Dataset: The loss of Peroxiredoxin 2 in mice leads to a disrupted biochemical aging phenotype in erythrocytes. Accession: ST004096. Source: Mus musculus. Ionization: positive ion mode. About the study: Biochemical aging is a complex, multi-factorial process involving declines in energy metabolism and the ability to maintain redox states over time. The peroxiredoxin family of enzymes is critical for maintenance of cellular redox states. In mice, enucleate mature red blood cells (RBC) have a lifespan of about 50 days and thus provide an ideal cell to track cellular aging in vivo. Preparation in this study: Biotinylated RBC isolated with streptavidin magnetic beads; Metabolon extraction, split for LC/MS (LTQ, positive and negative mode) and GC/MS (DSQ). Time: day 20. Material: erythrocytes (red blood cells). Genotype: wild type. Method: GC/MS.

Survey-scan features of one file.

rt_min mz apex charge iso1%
13.10 372.2 1.3e5 1 40
13.10 327.1 6.6e4 - -
13.10 209.3 7.2e4 - -
13.11 70.0 1.0e5 - -
13.11 56.0 6.9e4 - -
13.12 72.3 7.5e4 - -
13.12 71.1 7.0e4 - -
13.12 55.1 6.6e4 - -
13.12 57.2 1.0e5 - -
13.12 265.1 8.1e4 - -
13.13 129.1 7.0e4 - -
13.13 146.8 1.7e5 - -
13.13 341.1 1.2e5 - -
13.14 206.1 1.0e5 - -
13.15 283.2 6.7e4 - -
13.15 300.1 6.7e4 - -
13.17 67.1 8.6e4 - -
13.17 79.2 7.5e4 - -
13.17 146.2 7.3e4 - -
13.18 191.1 1.5e5 - -
13.18 74.1 1.2e5 - -
13.18 72.0 6.8e4 - -
13.18 77.1 1.1e5 - -
13.18 146.4 6.5e4 - -
13.19 355.1 7.7e4 - -
13.20 131.2 7.8e4 - -
13.20 93.2 7.8e4 - -
13.20 209.0 9.4e4 - -
13.20 327.1 6.7e4 1 36
13.21 135.3 6.7e4 - -
13.22 135.0 6.4e4 - -
13.23 129.1 7.3e4 - -
13.23 197.3 7.0e4 - -
13.23 315.2 6.5e4 - -
13.24 299.1 9.8e4 - -
13.25 193.2 9.8e4 - -
13.25 341.1 1.1e5 - -
13.25 96.1 1.1e5 - -
13.25 148.2 6.4e4 - -
13.25 343.2 6.3e4 - -
13.26 342.1 6.4e4 - -
13.26 355.2 9.1e4 - -
13.27 267.1 7.1e4 - -
13.28 55.2 8.9e4 - -
13.28 324.9 5.9e4 - -
13.29 119.0 6.6e4 - -
13.29 96.7 6.1e4 - -
13.29 253.2 5.9e4 - -
13.30 206.3 1.6e5 - -
13.30 72.3 1.2e5 - -
13.31 221.2 7.6e4 - -
13.34 132.8 7.2e4 - -
13.34 149.0 6.9e4 - -
13.34 117.0 6.1e4 - -
13.34 282.2 1.0e5 - -
13.35 192.1 6.0e4 - -
13.35 325.1 8.1e4 - -
13.35 329.0 6.3e4 - -
13.35 299.1 9.6e4 - -
13.35 192.7 6.1e4 - -
13.36 283.1 8.1e4 - -
13.37 75.4 1.1e5 - -
13.37 273.2 6.8e4 - -
13.37 275.3 6.2e4 - -
13.37 148.1 1.2e5 - -
13.37 156.1 6.1e4 - -
13.38 74.1 1.6e5 - -
13.38 267.2 9.1e4 - -
13.38 221.3 7.4e4 - -
13.38 86.2 6.2e4 - -
13.38 133.0 1.1e5 - -
13.39 340.8 9.6e4 - -
13.40 205.9 8.8e4 - -
13.40 96.1 7.9e4 - -
13.40 429.2 7.6e4 - -
13.40 341.1 1.8e5 - -
13.40 208.6 8.2e4 - -
13.40 177.1 6.7e4 - -
13.41 193.0 9.8e4 - -
13.41 311.3 7.3e4 - -
13.42 282.1 9.5e4 - -
13.42 267.1 8.6e4 - -
13.43 342.2 9.8e4 1 33
13.44 340.9 1.3e5 - -
13.44 69.1 6.9e4 - -
13.44 93.1 6.7e4 - -
13.45 72.1 1.0e5 - -
13.45 133.1 9.9e4 - -
13.45 163.0 6.6e4 - -
13.45 221.1 7.9e4 - -
13.45 77.1 7.3e4 - -
13.45 95.9 7.2e4 - -
13.47 146.3 8.6e4 - -
13.47 205.0 6.9e4 - -
13.48 283.1 9.1e4 - -
13.48 250.0 6.3e4 - -
13.48 324.7 6.0e4 - -
13.49 269.6 6.3e4 - -
13.49 299.2 1.1e5 - -
13.50 117.0 9.5e4 - -
13.50 342.2 6.9e4 - -
13.51 146.5 1.2e5 - -
13.52 132.6 8.9e4 - -
13.53 206.2 1.2e5 - -
13.53 340.7 1.2e5 - -
13.53 129.2 8.1e4 - -
13.54 206.6 1.9e5 - -
13.55 55.1 9.1e4 - -
13.56 205.2 7.6e4 - -
13.57 147.5 1.1e5 - -
13.58 282.2 1.3e5 - -
13.58 177.0 7.0e4 - -
13.58 149.2 6.4e4 - -
13.58 192.2 6.2e4 - -
13.59 311.3 1.5e5 - -
13.59 209.4 9.9e4 - -
13.60 221.2 9.5e4 - -
13.60 269.0 5.9e4 1 31
13.60 206.3 1.7e5 - -
13.60 71.1 6.4e4 - -
13.61 355.2 8.1e4 - -
13.61 116.8 6.1e4 - -
13.61 281.9 1.3e5 - -
13.61 72.2 1.1e5 - -
13.61 146.3 8.6e4 - -
13.62 343.1 6.1e4 - -
13.62 324.8 7.3e4 - -
13.62 205.6 6.8e4 - -
13.62 89.3 6.0e4 - -
13.63 265.2 7.8e4 - -
13.63 135.1 8.3e4 - -
13.65 253.2 6.9e4 - -
13.65 282.9 8.1e4 - -
13.65 265.0 6.2e4 - -
13.67 325.1 8.3e4 - -
13.67 282.2 9.9e4 - -
13.68 205.1 6.7e4 - -
13.69 72.1 1.0e5 - -
13.70 205.5 7.4e4 - -
13.70 131.2 7.5e4 - -
13.70 343.1 7.1e4 - -
13.70 315.1 6.6e4 1 34
13.71 55.1 7.8e4 - -
13.71 135.2 7.7e4 - -
13.71 415.1 8.6e4 1 27
13.72 146.3 8.0e4 - -
13.72 69.2 8.0e4 - -
13.72 429.2 7.1e4 - -
13.72 133.2 1.3e5 - -
13.72 267.0 8.6e4 - -
13.72 205.1 6.8e4 - -
13.72 149.1 6.2e4 - -
13.73 269.2 5.9e4 - -
13.73 192.1 6.1e4 - -
13.74 144.7 6.0e4 - -
13.74 193.1 1.3e5 - -
13.74 324.8 7.6e4 - -
13.74 355.2 7.0e4 - -
13.74 71.0 6.2e4 - -
13.75 342.6 5.9e4 - -
13.76 283.2 9.1e4 - -
13.76 105.1 6.2e4 - -
13.76 206.4 2.1e5 - -
13.77 342.1 9.1e4 - -
13.77 341.2 1.2e5 - -
13.79 205.4 1.3e5 - -
13.79 265.1 6.9e4 - -
13.79 117.0 6.6e4 - -
13.79 267.2 8.2e4 - -
13.79 326.6 6.6e4 - -
13.79 280.4 6.1e4 - -
13.80 204.9 7.6e4 - -
13.80 91.1 6.0e4 - -
13.81 59.1 8.4e4 - -
13.81 197.2 6.6e4 - -
13.82 206.0 1.0e5 - -
13.82 146.3 8.1e4 - -
13.82 93.1 7.8e4 - -
13.82 355.2 1.2e5 - -
13.82 190.6 9.1e4 - -
13.82 71.1 7.7e4 - -
13.83 165.2 6.2e4 - -
13.84 311.3 9.7e4 - -
13.84 132.7 6.3e4 - -
13.85 129.0 7.0e4 - -
13.85 265.1 8.9e4 - -
13.85 299.4 6.6e4 - -
13.86 221.2 1.1e5 - -
13.86 192.1 8.0e4 - -
13.86 69.1 6.5e4 - -
13.86 429.1 8.4e4 - -
13.87 280.2 6.5e4 - -
13.87 97.0 1.0e5 - -
13.87 205.8 1.0e5 - -
13.87 131.1 7.3e4 - -
13.87 57.1 6.8e4 - -
13.88 96.0 1.3e5 - -
13.88 340.6 8.7e4 - -
13.89 128.5 6.5e4 - -
13.90 299.1 1.2e5 - -
